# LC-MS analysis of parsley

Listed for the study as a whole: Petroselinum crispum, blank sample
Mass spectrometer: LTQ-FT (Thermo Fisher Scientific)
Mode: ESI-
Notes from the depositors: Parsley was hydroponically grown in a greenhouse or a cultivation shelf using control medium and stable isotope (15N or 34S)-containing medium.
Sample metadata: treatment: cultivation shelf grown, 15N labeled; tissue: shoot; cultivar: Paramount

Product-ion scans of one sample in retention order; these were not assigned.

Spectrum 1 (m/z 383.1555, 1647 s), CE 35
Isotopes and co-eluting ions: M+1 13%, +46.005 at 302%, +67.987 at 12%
112.935 3
158.883 5
161.047 29
221.125 100
251.217 3

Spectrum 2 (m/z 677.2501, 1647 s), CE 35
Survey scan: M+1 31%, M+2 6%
205.240 11
293.341 4
317.217 5
323.172 4
378.908 5
383.135 100
409.218 6
425.215 13
433.364 5
439.203 4
445.375 4
483.346 8
491.507 6
501.089 8
529.725 6
536.996 6
543.503 9
545.387 10
555.435 7
558.748 4
575.250 4
589.017 4
631.102 5
632.185 5
633.414 18
645.214 13
657.660 6
659.332 20

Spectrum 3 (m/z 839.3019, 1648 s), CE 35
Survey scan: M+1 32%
357.259 28
369.304 17
387.291 14
395.433 21
410.698 9
463.494 51
501.050 13
515.122 10
655.125 48
677.157 83
733.591 13
749.397 35
793.374 59
803.743 46
809.458 68
821.686 77
822.906 100

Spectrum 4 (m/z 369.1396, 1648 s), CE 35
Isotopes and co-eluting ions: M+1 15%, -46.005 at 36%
112.991 5
142.986 4
158.907 3
161.014 27
207.091 100
249.216 6
251.087 9
285.054 20
334.944 3
351.033 5

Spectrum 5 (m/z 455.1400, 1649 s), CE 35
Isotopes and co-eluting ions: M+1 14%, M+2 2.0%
339.203 9
340.941 4
408.275 4
409.202 5
411.200 100
437.351 9

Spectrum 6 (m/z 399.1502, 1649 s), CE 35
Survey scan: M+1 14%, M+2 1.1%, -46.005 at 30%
353.207 100

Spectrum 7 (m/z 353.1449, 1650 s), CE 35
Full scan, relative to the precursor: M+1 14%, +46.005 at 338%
160.941 8
221.164 100

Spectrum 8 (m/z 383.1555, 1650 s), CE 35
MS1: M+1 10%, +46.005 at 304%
112.956 7
143.027 4
160.980 29
221.155 100
251.254 7
336.211 3
337.192 4

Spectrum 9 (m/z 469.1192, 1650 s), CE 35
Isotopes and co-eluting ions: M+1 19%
391.166 3
425.221 100
451.054 4

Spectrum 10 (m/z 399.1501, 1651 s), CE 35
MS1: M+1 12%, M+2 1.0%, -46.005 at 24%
353.181 100

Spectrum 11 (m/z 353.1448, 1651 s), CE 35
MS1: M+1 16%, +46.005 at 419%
160.946 9
221.055 100

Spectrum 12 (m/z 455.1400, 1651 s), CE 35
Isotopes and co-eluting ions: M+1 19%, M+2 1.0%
223.189 6
293.098 4
309.107 3
333.114 7
339.224 43
355.139 3
365.109 5
379.265 5
391.151 11
409.068 27
411.228 100
427.018 4
437.042 13

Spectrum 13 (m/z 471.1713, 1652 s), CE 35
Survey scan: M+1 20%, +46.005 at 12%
353.202 100

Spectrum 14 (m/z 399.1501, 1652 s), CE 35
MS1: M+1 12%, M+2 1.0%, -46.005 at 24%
354.212 100

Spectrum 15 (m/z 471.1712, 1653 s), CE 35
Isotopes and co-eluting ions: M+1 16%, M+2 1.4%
353.215 100

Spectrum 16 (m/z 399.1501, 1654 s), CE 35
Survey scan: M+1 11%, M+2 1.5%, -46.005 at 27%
353.177 8
354.239 100

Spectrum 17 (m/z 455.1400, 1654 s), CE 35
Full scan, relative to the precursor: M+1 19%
152.976 7
182.020 4
191.905 5
209.007 12
263.247 9
264.944 4
279.197 8
291.307 4
293.157 22
294.983 4
311.128 14
315.268 4
333.114 15
337.362 7
339.135 88
355.152 12
369.277 5
371.036 14
379.057 13
391.450 6
393.210 8
395.350 16
409.259 100
411.166 84
419.295 13
421.349 9
426.406 8
437.220 24

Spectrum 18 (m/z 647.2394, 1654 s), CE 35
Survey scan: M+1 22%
191.155 9
243.171 5
249.009 20
275.061 5
292.911 11
309.360 21
313.097 7
317.171 7
333.214 9
353.216 100
360.844 8
439.084 30
445.373 6
481.237 13
485.175 25
491.324 14
523.466 8
525.196 9
529.249 18
546.974 8
551.454 9
558.980 13
560.981 9
563.141 10
603.024 78
613.198 7
615.348 8
629.573 30

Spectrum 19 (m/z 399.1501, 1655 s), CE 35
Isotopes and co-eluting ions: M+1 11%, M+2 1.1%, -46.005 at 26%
354.303 100

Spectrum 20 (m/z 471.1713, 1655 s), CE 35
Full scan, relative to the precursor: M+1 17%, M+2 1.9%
353.205 100

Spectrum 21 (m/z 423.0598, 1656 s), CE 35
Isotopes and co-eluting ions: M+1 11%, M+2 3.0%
180.992 7
198.970 84
215.081 34
242.954 13
261.015 100
343.204 12

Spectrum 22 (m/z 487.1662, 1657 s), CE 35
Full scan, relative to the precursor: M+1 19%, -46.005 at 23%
167.146 5
287.250 5
337.187 7
355.171 4
356.824 3
370.260 5
397.161 33
409.212 6
423.334 8
440.480 10
441.115 100
443.131 4
451.331 11
469.256 30

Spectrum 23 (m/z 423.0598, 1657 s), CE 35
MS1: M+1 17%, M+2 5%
180.991 5
198.982 76
215.076 33
243.000 14
261.051 100
343.244 14
379.255 4

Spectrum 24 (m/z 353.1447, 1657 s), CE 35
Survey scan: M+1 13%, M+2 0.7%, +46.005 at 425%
160.975 10
221.098 100
222.042 13

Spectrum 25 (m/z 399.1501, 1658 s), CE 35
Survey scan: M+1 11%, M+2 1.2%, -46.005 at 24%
353.204 13
355.117 100

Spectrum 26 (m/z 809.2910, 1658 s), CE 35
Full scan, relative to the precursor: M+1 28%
351.294 30
360.954 60
407.343 17
411.242 94
537.042 29
565.019 53
578.247 95
630.300 20
643.100 23
655.429 16
675.314 22
677.410 16
679.623 63
719.311 23
723.050 100
729.619 16
735.894 88
747.061 39
749.547 51
763.436 20
765.184 21
766.013 92
773.442 73
775.326 93
778.664 17
789.521 18
790.510 20
791.458 70

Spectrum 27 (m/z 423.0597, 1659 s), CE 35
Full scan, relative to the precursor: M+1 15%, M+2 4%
181.067 5
199.057 88
215.037 29
242.998 13
261.108 100
343.207 14
376.059 3

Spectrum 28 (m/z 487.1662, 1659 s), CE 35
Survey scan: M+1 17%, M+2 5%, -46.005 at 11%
260.872 4
397.144 25
441.170 100
451.351 7
467.085 15
469.401 7

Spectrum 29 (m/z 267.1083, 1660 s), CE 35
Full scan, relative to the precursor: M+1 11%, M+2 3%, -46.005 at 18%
136.867 5
175.060 21
176.959 9
204.993 14
207.222 7
221.149 100
222.928 18
239.191 10
248.855 6

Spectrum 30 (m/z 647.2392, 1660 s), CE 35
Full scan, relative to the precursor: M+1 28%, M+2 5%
218.974 5
221.107 5
233.145 4
248.983 8
292.991 13
309.385 10
353.266 100
409.063 4
433.170 3
439.254 5
461.338 3
465.075 8
515.087 9
531.192 10
587.215 7
603.293 4
629.139 20
629.863 8
635.141 11

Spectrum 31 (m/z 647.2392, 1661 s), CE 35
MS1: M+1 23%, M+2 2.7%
207.194 4
248.919 5
353.221 100
429.299 8
467.464 4
471.393 5
483.289 4
484.887 7
506.308 8
511.124 4
521.555 6
529.371 7
549.530 6
585.323 4
603.448 23
611.420 5
629.351 20

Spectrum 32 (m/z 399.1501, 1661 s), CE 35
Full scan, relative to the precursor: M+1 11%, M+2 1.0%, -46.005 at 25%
353.253 12
354.464 10
355.227 100

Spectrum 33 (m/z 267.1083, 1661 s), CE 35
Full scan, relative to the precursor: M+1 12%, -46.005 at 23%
143.075 20
164.973 13
175.077 13
206.838 64
208.095 21
221.277 53
223.064 100
239.271 8

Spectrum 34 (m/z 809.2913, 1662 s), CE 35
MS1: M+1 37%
369.384 39
411.180 41
454.455 15
460.947 9
467.205 10
510.097 16
521.185 27
529.295 20
539.413 10
546.383 18
552.219 22
563.370 36
593.118 13
615.252 26
629.193 54
678.326 16
679.555 15
698.623 100
707.029 94
712.684 26
722.697 74
729.355 11
748.575 15
765.388 12
773.564 11
779.662 11
790.221 70
791.434 69

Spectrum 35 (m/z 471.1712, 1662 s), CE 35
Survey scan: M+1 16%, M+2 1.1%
353.230 68
354.282 100

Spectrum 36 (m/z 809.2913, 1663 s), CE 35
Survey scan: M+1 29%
337.316 59
351.222 37
389.260 33
411.255 56
435.396 19
455.196 62
461.044 37
465.162 13
467.119 46
501.278 39
515.149 53
517.332 64
534.524 18
537.329 82
587.651 32
604.367 74
645.495 75
719.608 37
761.300 51
765.193 77
766.559 32
791.454 100

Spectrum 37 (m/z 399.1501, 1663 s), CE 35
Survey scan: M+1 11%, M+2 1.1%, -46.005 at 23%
353.291 11
355.206 100

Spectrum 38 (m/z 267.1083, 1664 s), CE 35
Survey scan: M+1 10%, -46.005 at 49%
131.033 33
149.000 14
161.024 71
179.001 28
207.015 36
220.868 100
223.998 28
239.066 22
249.183 57

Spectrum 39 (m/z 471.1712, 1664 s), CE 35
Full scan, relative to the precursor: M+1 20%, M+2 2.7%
353.220 100
354.182 79

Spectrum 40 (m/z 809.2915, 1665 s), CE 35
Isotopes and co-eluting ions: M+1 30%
447.954 44
455.113 52
516.133 32
529.813 28
594.044 100
604.708 20
630.454 47
720.189 23
767.137 44
768.115 37
791.285 11

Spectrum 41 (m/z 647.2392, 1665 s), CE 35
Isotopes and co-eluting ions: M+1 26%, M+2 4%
248.978 24
346.123 30
353.155 60
354.237 10
368.091 28
404.238 17
425.098 21
443.520 8
498.392 21
516.467 21
531.232 19
532.369 51
604.496 31
630.405 100

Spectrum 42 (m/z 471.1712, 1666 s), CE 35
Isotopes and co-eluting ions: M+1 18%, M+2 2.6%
353.214 56
354.201 100

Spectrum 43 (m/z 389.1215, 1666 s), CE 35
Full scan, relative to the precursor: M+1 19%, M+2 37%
227.195 4
353.271 100
359.234 4

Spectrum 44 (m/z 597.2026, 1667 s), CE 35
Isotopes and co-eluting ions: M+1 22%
241.014 20
243.110 51
291.330 8
308.213 38
407.114 17
421.274 9
433.305 13
475.273 15
479.265 16
493.219 40
501.208 28
507.242 20
511.340 83
515.133 17
519.440 7
525.341 24
553.389 66
566.428 39
577.319 45
579.263 100

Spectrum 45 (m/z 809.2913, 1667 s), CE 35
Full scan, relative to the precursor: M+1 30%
424.352 39
442.086 16
456.692 33
499.352 41
580.683 89
588.433 52
643.484 100
645.872 14
662.313 20
680.810 36
694.299 42
720.424 30
724.149 13
736.546 36
746.294 26
747.955 24
762.615 98
765.619 76
791.761 70

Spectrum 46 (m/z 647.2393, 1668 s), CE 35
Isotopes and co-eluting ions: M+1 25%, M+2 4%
231.251 61
309.204 39
310.261 27
353.066 52
354.073 71
440.277 35
465.964 12
498.238 15
515.161 69
532.245 79
558.309 44
580.153 15
602.067 13
618.353 36
630.249 100
630.875 22

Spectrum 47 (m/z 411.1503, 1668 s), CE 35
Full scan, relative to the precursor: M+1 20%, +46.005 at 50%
351.215 33
369.276 100

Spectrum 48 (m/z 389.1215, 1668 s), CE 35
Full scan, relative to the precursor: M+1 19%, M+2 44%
227.263 17
346.925 12
353.171 100

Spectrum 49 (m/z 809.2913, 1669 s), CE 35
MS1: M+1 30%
411.371 9
435.153 40
484.373 42
517.134 72
531.681 46
580.149 15
587.289 52
617.490 65
619.512 23
631.289 14
639.128 22
649.172 6
651.239 29
659.485 7
661.668 52
664.110 28
675.995 31
677.485 17
679.316 6
681.207 24
709.691 18
767.482 12
775.338 60
791.111 71
792.821 51
793.466 100

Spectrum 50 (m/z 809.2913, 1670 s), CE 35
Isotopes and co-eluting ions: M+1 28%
317.176 8
324.207 8
381.044 34
431.027 33
478.393 10
492.210 29
521.527 28
545.029 29
608.288 11
632.659 98
644.363 36
660.594 34
679.507 10
706.353 25
724.313 75
728.318 66
747.456 13
764.524 31
791.296 100
792.643 28

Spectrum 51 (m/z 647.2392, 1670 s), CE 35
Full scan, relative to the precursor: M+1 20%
221.050 20
246.076 21
248.880 62
269.046 9
354.283 100
383.400 21
393.450 12
420.199 24
492.126 20
540.281 9
559.123 15
561.391 19
562.208 17
586.162 19
630.231 9
